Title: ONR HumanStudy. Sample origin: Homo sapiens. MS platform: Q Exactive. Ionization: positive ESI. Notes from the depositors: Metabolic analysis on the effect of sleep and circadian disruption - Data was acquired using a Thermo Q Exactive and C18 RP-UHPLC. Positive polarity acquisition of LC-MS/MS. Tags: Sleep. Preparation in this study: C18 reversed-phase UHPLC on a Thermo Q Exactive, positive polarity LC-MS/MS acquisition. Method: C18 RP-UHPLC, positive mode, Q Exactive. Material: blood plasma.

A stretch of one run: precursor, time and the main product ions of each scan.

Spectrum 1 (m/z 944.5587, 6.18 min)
[808.5932 12.6]  [749.5203 5.5]  [626.5152 5.5]  [625.5266 6.1]  [395.9596 3.0]  [146.9817 100.0]  [139.1484 3.1]  [131.0347 3.5]  [109.1019 3.2]  [95.0861 4.7]  [86.0964 54.4]  [81.0702 5.0]

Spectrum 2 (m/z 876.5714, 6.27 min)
[809.5942 4.0]  [808.5853 5.4]  [626.5261 5.3]  [625.5296 10.7]  [184.0759 16.4]  [146.9816 100.0]  [95.0859 4.5]  [86.0963 39.1]  [81.0705 3.9]  [67.0550 4.0]  [57.0705 3.3]

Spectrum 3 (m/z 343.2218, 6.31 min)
[343.2213 100.0]  [299.1997 16.3]  [107.9676 9.0]  [90.9773 17.2]  [89.0603 8.6]  [80.0583 3.4]

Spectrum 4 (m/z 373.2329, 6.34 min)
[373.2363 18.5]  [328.2295 18.7]  [327.2263 83.5]  [238.9094 3.8]  [90.9765 100.0]

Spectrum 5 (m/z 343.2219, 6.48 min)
[343.2219 100.0]  [334.8969 4.5]  [299.1990 19.5]  [131.0325 4.3]  [107.9677 6.6]  [90.9773 25.7]  [89.0334 3.6]

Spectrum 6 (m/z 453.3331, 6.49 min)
[453.3389 9.4]  [318.3830 5.5]  [188.0422 6.6]  [187.0363 100.0]  [176.8663 5.2]  [102.0292 4.9]  [90.9775 9.2]  [88.8925 4.7]  [80.9483 7.7]  [73.0293 4.5]  [71.0860 4.9]  [57.0704 10.3]  [54.9543 4.3]

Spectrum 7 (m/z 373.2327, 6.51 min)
[328.2287 22.4]  [327.2262 98.2]  [158.9657 3.6]  [90.9765 100.0]

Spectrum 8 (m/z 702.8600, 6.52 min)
[362.9284 7.0]  [355.0751 6.1]  [294.9396 10.9]  [287.0066 5.3]  [226.9510 100.0]  [216.0159 6.7]  [184.0765 4.8]  [158.9660 86.7]  [91.0580 7.7]  [90.9764 94.4]

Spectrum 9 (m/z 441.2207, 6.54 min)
[374.2440 19.2]  [373.2323 75.4]  [328.2356 20.5]  [327.2261 86.2]  [257.1838 3.9]  [158.9657 15.4]  [90.9765 100.0]  [88.0737 3.7]  [59.0611 16.2]

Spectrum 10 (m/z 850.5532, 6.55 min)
[848.8485 8.0]  [731.0500 8.6]  [577.5241 10.9]  [559.9711 7.7]  [332.9413 7.8]  [184.0759 50.5]  [163.8684 6.2]  [146.9819 100.0]  [129.8660 5.8]  [86.0973 45.6]  [71.0738 10.3]  [71.0292 5.7]

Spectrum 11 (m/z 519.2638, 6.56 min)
[519.2620 100.0]  [343.2254 9.9]  [315.1947 34.3]  [102.1340 6.5]  [90.9772 9.0]  [79.9620 5.3]

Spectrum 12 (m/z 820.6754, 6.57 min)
[820.6667 52.0]  [227.1680 8.1]  [184.0760 100.0]  [150.0575 6.5]  [146.9834 37.1]  [109.9871 5.7]  [86.0972 30.9]  [51.0026 5.7]

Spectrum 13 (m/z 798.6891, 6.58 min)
[619.1173 3.2]  [618.6274 4.0]  [282.2807 6.2]  [265.2713 19.3]  [264.2678 100.0]  [264.2426 5.4]  [252.2709 4.4]  [250.2527 17.7]  [185.0783 3.2]  [184.0733 79.3]  [86.0971 12.1]

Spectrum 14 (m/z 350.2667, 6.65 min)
[350.2662 100.0]  [311.1988 8.0]  [311.1278 22.2]  [305.2683 27.2]  [304.2591 98.3]  [271.2023 6.2]  [192.1080 5.7]  [90.9775 7.9]  [83.0864 5.1]

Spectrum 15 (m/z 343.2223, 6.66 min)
[343.2217 100.0]  [299.2002 18.6]  [223.8633 3.4]  [133.0871 4.4]  [107.9677 4.4]  [90.9765 22.0]  [89.0601 3.6]  [81.9278 2.6]  [77.8708 3.3]  [60.9274 2.8]

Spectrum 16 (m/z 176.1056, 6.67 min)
[176.1054 78.9]  [161.0838 8.5]  [153.0909 6.5]  [136.0864 9.1]  [136.0500 9.1]  [135.0791 100.0]  [135.0040 4.9]  [134.0713 44.8]  [120.0572 3.4]  [108.0690 6.0]  [107.9677 6.7]  [95.0604 20.6]  [94.0533 11.1]  [88.0223 10.7]  [83.0564 3.1]  [82.0526 39.1]

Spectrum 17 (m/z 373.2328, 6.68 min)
[373.2363 20.6]  [328.2291 23.4]  [327.2262 90.7]  [90.9765 100.0]

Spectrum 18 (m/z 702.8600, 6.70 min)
[376.0849 3.0]  [362.9305 4.3]  [294.9415 9.5]  [227.9571 3.5]  [226.9512 100.0]  [158.9639 74.7]  [91.0581 5.2]  [90.9765 77.6]

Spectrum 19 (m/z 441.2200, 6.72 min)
[411.3684 5.0]  [374.2432 16.6]  [373.2323 75.4]  [362.1341 4.0]  [328.2348 20.1]  [327.2258 81.0]  [241.9963 4.2]  [171.1007 4.0]  [158.9645 4.3]  [155.8499 3.7]  [90.9764 100.0]  [59.0609 6.9]

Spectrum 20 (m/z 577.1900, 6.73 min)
[551.7626 7.0]  [549.1819 6.2]  [539.7802 6.5]  [538.0927 7.6]  [374.2411 29.4]  [373.2310 100.0]  [356.2786 6.3]  [328.2331 12.9]  [327.2264 86.3]  [322.9247 6.8]  [164.9215 10.7]  [157.0958 6.1]  [131.0574 6.0]  [90.9767 72.2]

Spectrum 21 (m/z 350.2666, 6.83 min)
[350.2667 100.0]  [311.2018 5.4]  [311.1298 17.5]  [305.2682 22.4]  [304.2596 89.4]  [283.0924 4.8]  [279.1021 4.0]  [196.1358 3.7]  [90.9772 5.6]  [77.9111 2.8]  [72.0582 3.1]  [70.0954 3.0]  [57.0705 3.1]

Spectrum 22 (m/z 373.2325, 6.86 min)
[373.2375 16.9]  [328.2352 22.8]  [327.2260 98.3]  [90.9765 100.0]

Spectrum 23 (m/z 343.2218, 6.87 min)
[343.2216 100.0]  [299.2002 23.3]  [193.0740 4.3]  [107.9673 5.2]  [96.9491 3.7]  [90.9774 24.3]  [89.0597 3.4]

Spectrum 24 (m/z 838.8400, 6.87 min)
[821.6613 6.3]  [545.1856 4.5]  [462.1276 4.7]  [362.9323 9.1]  [294.9400 6.6]  [226.9513 100.0]  [184.0732 61.6]  [158.9639 54.3]  [147.9428 3.9]  [121.0838 3.9]  [90.9766 48.5]  [86.0969 6.6]  [73.0287 3.6]  [51.0371 3.6]

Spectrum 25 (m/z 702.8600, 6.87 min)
[362.9317 10.4]  [294.9408 7.1]  [226.9510 100.0]  [226.9310 6.7]  [158.9638 60.5]  [90.9765 70.8]

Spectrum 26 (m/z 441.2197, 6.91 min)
[418.9115 4.2]  [374.2432 17.8]  [373.2315 88.9]  [337.1752 4.0]  [328.2343 15.3]  [327.2261 100.0]  [271.1548 6.0]  [234.1822 3.7]  [165.0913 4.1]  [158.9650 12.4]  [156.0997 4.4]  [121.0666 3.7]  [90.9765 89.2]  [73.0289 3.4]  [67.0816 3.1]  [59.0611 20.3]

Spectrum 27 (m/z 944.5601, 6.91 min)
[808.5959 6.8]  [747.4067 5.5]  [626.5327 6.3]  [625.5250 18.9]  [271.8087 5.5]  [179.0194 4.9]  [162.0195 5.3]  [154.0039 5.1]  [146.9817 100.0]  [132.1531 5.3]  [86.0963 40.6]  [69.8917 5.2]

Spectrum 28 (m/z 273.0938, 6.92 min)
[273.0937 100.0]  [233.0796 2.8]  [232.1578 0.7]  [150.1042 3.6]  [118.9722 1.3]  [109.1021 0.7]  [91.9291 0.6]  [90.9774 1.3]

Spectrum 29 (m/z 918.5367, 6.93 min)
[785.0787 6.9]  [782.5846 9.0]  [714.6603 7.8]  [676.9731 6.9]  [146.9816 100.0]  [86.0972 35.5]  [69.9009 5.2]

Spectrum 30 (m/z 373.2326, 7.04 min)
[373.2348 21.4]  [328.2358 18.8]  [327.2260 93.2]  [327.1909 6.7]  [90.9765 100.0]
